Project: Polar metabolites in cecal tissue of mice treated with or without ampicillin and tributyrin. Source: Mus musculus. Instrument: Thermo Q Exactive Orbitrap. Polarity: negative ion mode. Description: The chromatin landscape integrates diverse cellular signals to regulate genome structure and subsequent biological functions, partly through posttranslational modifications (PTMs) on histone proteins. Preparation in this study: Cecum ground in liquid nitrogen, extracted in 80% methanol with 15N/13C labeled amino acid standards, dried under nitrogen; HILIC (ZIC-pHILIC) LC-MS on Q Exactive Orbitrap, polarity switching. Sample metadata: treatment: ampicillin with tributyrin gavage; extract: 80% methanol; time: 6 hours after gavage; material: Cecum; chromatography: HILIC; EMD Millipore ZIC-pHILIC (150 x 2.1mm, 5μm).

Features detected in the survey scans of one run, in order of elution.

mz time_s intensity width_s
68.014 115 3.6e5 24
65.998 115 3.2e5 31
82.030 115 2.9e5 20
120.057 115 2.8e5 20
130.041 115 2.6e5 16
121.052 115 2.5e5 15
118.041 115 2.2e5 15
133.052 115 2.2e5 20
131.036 115 2.1e5 18
66.010 115 1.9e5 7
147.068 115 1.8e5 20
171.068 115 1.8e5 13
159.068 115 1.7e5 13
157.052 115 1.6e5 13
69.009 115 1.6e5 17
163.063 115 1.4e5 17
96.057 115 1.3e5 18
186.078 115 1.3e5 18
108.057 115 1.2e5 24
138.067 115 1.2e5 17
134.072 115 1.2e5 17
173.083 115 9.9e4 13
116.025 115 9.5e4 15
107.038 115 9.0e4 15
172.063 115 8.3e4 15
149.047 115 7.8e4 15
67.030 115 7.6e4 18
146.072 115 6.8e4 18
97.041 115 6.6e4 29
162.067 115 6.5e4 13
94.005 115 6.1e4 22
161.083 115 6.0e4 11
767.487 115 4.3e5 22
695.466 115 4.0e5 11
715.528 115 3.9e5 11
763.565 115 3.7e5 11
847.547 115 3.6e5 13
527.305 115 2.6e5 13
659.502 115 2.1e5 9
505.336 115 2.0e5 14
794.534 115 1.6e5 13
833.535 115 1.6e5 13
741.544 115 1.3e5 9
779.598 115 1.1e5 9
480.360 115 1.1e5 9
714.552 117 3.2e5 11
749.588 117 2.2e5 11
770.536 117 1.7e5 13
661.556 117 1.4e5 11
789.528 117 1.2e5 7
721.577 117 1.2e5 11
765.473 117 8.8e4 13
121.030 118 1.5e5 16
367.231 118 1.5e5 14
61.008 118 1.3e5 9
383.353 118 7.8e4 9
493.299 118 4.8e5 18
807.518 118 1.3e5 7
250.145 120 4.2e5 11
381.337 120 1.4e5 13
249.149 120 8.4e4 7
239.067 120 6.4e4 7
342.183 120 6.3e4 11
95.952 120 5.7e4 11
505.299 120 5.0e5 18
827.477 120 4.5e5 9
493.499 120 2.7e5 9
485.280 120 2.3e5 9
805.506 120 2.2e5 14
451.452 120 1.7e5 13
575.469 120 1.7e5 14
557.337 120 1.2e5 11
315.137 122 2.9e5 12
96.960 122 1.8e5 11
60.978 122 1.0e5 7
690.540 122 2.6e5 14
447.065 122 2.0e5 12
530.466 122 1.9e5 11
573.453 122 1.1e5 13
477.269 122 1.0e5 9
365.164 124 2.8e5 14
332.174 124 2.4e5 12
313.079 124 2.4e5 14
61.008 124 1.2e5 16
300.152 124 1.0e5 12
299.109 124 9.6e4 9
367.285 124 8.4e4 7
651.376 124 5.6e5 5
731.459 124 5.5e5 5
591.340 124 5.0e5 5
677.501 124 3.8e5 12
669.497 124 3.7e5 12
605.355 124 3.2e5 7
665.392 124 2.3e5 7
638.364 124 2.1e5 7
635.490 124 2.0e5 9
511.347 124 1.9e5 12
578.328 124 1.8e5 7
585.330 124 1.6e5 12
612.393 124 1.4e5 7
659.490 124 1.3e5 7
696.307 124 1.3e5 9
623.490 124 1.0e5 9
667.480 124 9.9e4 9
165.041 125 5.3e5 19
134.047 125 3.6e5 86
353.216 125 2.4e5 16
237.117 125 2.4e5 9
307.195 125 2.1e5 16
91.022 125 2.0e5 23
263.132 125 1.4e5 9
323.190 125 1.3e5 14
355.195 125 1.2e5 11
367.358 125 9.3e4 11
259.119 125 6.8e4 7
316.140 125 6.0e4 11
651.340 126 5.8e5 7
695.511 126 5.7e5 12
529.463 126 5.6e5 12
689.537 126 5.0e5 14
679.516 126 4.9e5 11
637.505 126 4.1e5 11
693.496 126 4.0e5 11
443.247 126 3.9e5 14
653.501 126 3.3e5 9
665.536 126 2.9e5 12
480.288 126 2.6e5 18
523.311 126 2.5e5 12
497.332 126 2.3e5 9
469.284 126 2.3e5 20
649.505 126 1.8e5 9
779.511 126 1.8e5 18
529.305 126 1.8e5 12
667.388 126 1.7e5 7
789.472 126 1.6e5 16
647.490 126 1.6e5 9
323.169 127 5.6e5 11
353.200 127 5.5e5 14
388.253 127 5.0e5 9
303.200 127 4.5e5 11
335.190 127 4.5e5 12
209.085 127 4.4e5 9
79.957 127 4.1e5 12
363.018 127 3.9e5 9
390.268 127 3.9e5 10
183.012 127 3.9e5 14
337.205 127 2.7e5 16
337.184 127 2.7e5 12
410.237 127 2.5e5 10
301.039 127 2.2e5 9
397.226 127 2.1e5 12
431.338 127 2.1e5 14
79.956 127 1.9e5 12
353.179 127 1.9e5 11
308.268 127 1.8e5 12
295.158 127 1.6e5 7
205.160 127 1.6e5 19
197.028 127 1.5e5 12
381.232 127 1.3e5 18
363.221 127 1.2e5 11
372.149 127 1.2e5 12
60.977 127 1.1e5 12
423.275 127 9.6e4 7
135.971 127 9.3e4 21
462.327 127 5.6e5 11
446.332 127 4.6e5 11
497.295 127 4.3e5 12
737.519 127 4.2e5 22
483.316 127 4.1e5 12
714.453 127 3.6e5 9
495.279 127 2.9e5 14
682.411 127 2.5e5 9
525.326 127 2.4e5 16
444.316 127 2.2e5 9
474.363 127 2.2e5 9
709.487 127 1.8e5 9
668.395 127 1.8e5 7
536.505 127 1.7e5 11
447.275 127 1.7e5 7
582.510 127 1.6e5 9
671.417 127 1.4e5 12
476.343 127 1.4e5 7
523.365 127 1.3e5 7
566.352 127 1.3e5 11
311.296 129 5.3e5 14
341.179 129 4.3e5 21
401.291 129 3.7e5 14
347.023 129 3.3e5 10
386.237 129 3.1e5 10
321.211 129 2.8e5 12
389.291 129 2.1e5 16
297.047 129 2.1e5 14
283.101 129 1.8e5 9
252.073 129 1.7e5 7
349.205 129 1.1e5 14
743.484 129 5.8e5 23
556.269 129 5.4e5 7
499.364 129 4.9e5 12
447.334 129 4.8e5 14
655.149 129 4.8e5 12
499.310 129 4.4e5 10
671.145 129 4.4e5 9
591.262 129 4.2e5 10
534.284 129 4.2e5 7
553.317 129 3.9e5 9
457.226 129 3.3e5 7
525.379 129 3.1e5 11
562.356 129 3.0e5 12
759.517 129 3.0e5 18
635.526 129 2.9e5 10
496.274 129 2.7e5 7
460.310 129 2.7e5 5
685.543 129 2.4e5 9
472.347 129 2.3e5 9
485.349 129 2.1e5 7
539.302 129 2.1e5 9
697.431 129 1.9e5 7
686.545 129 1.7e5 9
488.342 129 1.7e5 9
569.171 129 1.6e5 9
537.326 129 1.5e5 11
470.332 129 1.5e5 7
307.264 131 5.8e5 14
244.101 131 5.4e5 10
390.286 131 4.8e5 16
249.153 131 3.8e5 9
399.275 131 3.8e5 16
251.096 131 3.7e5 9
413.197 131 2.9e5 10
269.085 131 2.7e5 7
418.318 131 2.5e5 9
357.301 131 2.0e5 12
354.247 131 2.0e5 10
421.272 131 1.9e5 9
371.280 131 1.8e5 12
297.280 131 1.8e5 9
295.264 131 1.7e5 14
275.144 131 1.6e5 7
373.296 131 1.6e5 9
67.176 131 1.3e5 9
187.098 131 1.0e5 7
285.134 131 9.6e4 21
76.659 131 8.5e4 12
347.171 131 7.3e4 9
477.344 131 5.8e5 12
654.486 131 5.5e5 12
733.501 131 4.8e5 12
695.465 131 4.2e5 10
451.284 131 4.0e5 9
588.367 131 3.7e5 7
561.490 131 3.1e5 10
603.391 131 2.8e5 9
451.319 131 2.7e5 7
584.499 131 2.7e5 11
834.566 131 2.4e5 12
627.154 131 2.1e5 7
489.300 131 1.9e5 7
532.274 131 1.8e5 23
782.570 131 1.8e5 18
443.302 131 1.6e5 7
449.269 131 1.6e5 9
393.278 132 5.6e5 9
417.286 132 4.9e5 12
241.057 132 3.5e5 14
267.233 132 3.4e5 14
239.129 132 2.5e5 12
91.040 132 2.0e5 14
285.126 132 1.7e5 7
224.028 132 1.6e5 14
367.285 132 1.4e5 9
71.014 132 1.2e5 7
339.254 132 1.2e5 14
325.275 132 1.2e5 12
314.216 132 1.1e5 7
313.148 132 8.9e4 7
355.322 132 8.8e4 19
355.264 132 7.5e4 7
283.420 132 7.2e4 7
114.056 132 7.2e4 57
492.310 133 5.7e5 7
770.566 133 5.5e5 12
669.437 133 5.3e5 9
814.535 133 4.7e5 9
616.399 133 4.5e5 9
522.321 133 4.1e5 7
556.305 133 3.8e5 10
520.306 133 3.8e5 10
538.352 133 3.4e5 9
572.373 133 3.4e5 7
780.555 133 3.2e5 23
812.519 133 3.2e5 9
706.483 133 3.0e5 16
617.405 133 2.9e5 12
530.288 133 2.9e5 11
599.526 133 2.8e5 12
502.294 133 2.8e5 7
634.514 133 2.6e5 9
546.321 133 2.6e5 7
576.258 133 2.4e5 7
494.290 133 2.2e5 7
475.344 133 2.1e5 9
516.310 133 2.1e5 7
485.179 133 1.9e5 7
518.291 133 1.9e5 7
128.010 134 5.7e5 14
170.021 134 4.0e5 12
343.228 134 3.4e5 11
300.200 134 2.4e5 5
415.270 134 2.3e5 16
325.238 134 2.1e5 14
391.271 134 1.6e5 18
255.366 134 1.6e5 14
252.205 134 7.3e4 7
732.498 134 5.8e5 11
449.151 134 5.2e5 11
510.320 134 5.1e5 11
836.582 134 4.6e5 12
480.273 134 4.4e5 12
692.466 134 4.1e5 9
554.290 134 3.8e5 12
450.269 134 3.3e5 11
758.512 134 2.9e5 9
872.598 134 2.8e5 19
532.305 134 2.6e5 7
560.336 134 2.6e5 11
763.544 134 2.5e5 12
607.494 134 2.5e5 9
768.495 134 2.4e5 14
544.341 134 2.3e5 11
808.587 134 1.9e5 19
614.383 134 1.8e5 7
319.228 136 4.7e5 14
240.059 136 4.2e5 16
419.302 136 3.4e5 14
300.262 136 1.6e5 19
321.244 136 1.5e5 14
211.134 136 1.4e5 16
239.202 136 1.4e5 7
431.265 136 1.3e5 11
233.155 136 1.3e5 16
249.186 136 1.3e5 11
235.170 136 1.2e5 11
323.259 136 1.2e5 14
197.118 136 8.4e4 14
275.202 136 8.0e4 9
114.936 136 7.7e4 23
385.260 136 6.8e4 7
273.207 136 6.5e4 11
838.596 136 4.3e5 18
756.555 136 3.9e5 32
811.570 136 3.6e5 19
848.546 136 3.0e5 27
627.522 136 1.9e5 11
571.494 136 1.8e5 9
806.536 136 1.2e5 7
267.197 138 2.5e5 12
251.202 138 2.5e5 12
294.216 138 1.9e5 12
348.247 138 1.7e5 14
286.185 138 1.3e5 9
163.062 138 1.2e5 9
431.184 138 1.2e5 12
171.068 138 1.0e5 9
265.158 138 6.7e4 9
277.181 138 6.4e4 9
184.098 138 5.6e4 7
734.477 138 3.4e5 14
782.534 138 2.4e5 12
815.600 138 1.7e5 16
233.432 139 5.8e4 12
127.040 139 5.7e4 13
812.581 140 5.3e5 21
788.582 140 5.0e5 23
816.577 140 4.0e5 25
557.289 140 3.8e5 7
780.518 140 2.7e5 14
874.560 140 2.1e5 23
787.570 140 2.0e5 12
754.504 140 1.7e5 12
756.519 140 1.5e5 12
710.477 140 1.2e5 12
559.304 140 1.2e5 7
479.265 140 9.5e4 13
241.181 141 5.2e5 11
59.014 141 2.1e5 5
243.197 141 1.9e5 12
294.179 141 1.8e5 9
213.186 141 1.5e5 12
241.039 141 1.4e5 12
72.993 141 1.1e5 16
225.025 141 8.0e4 9
126.031 141 6.3e4 36
272.169 141 5.8e4 5
717.528 141 4.8e5 16
790.598 141 2.4e5 18
808.550 141 2.1e5 21
726.512 141 1.6e5 14
873.604 141 7.5e4 13
257.176 143 4.6e5 11
193.090 143 3.6e5 11
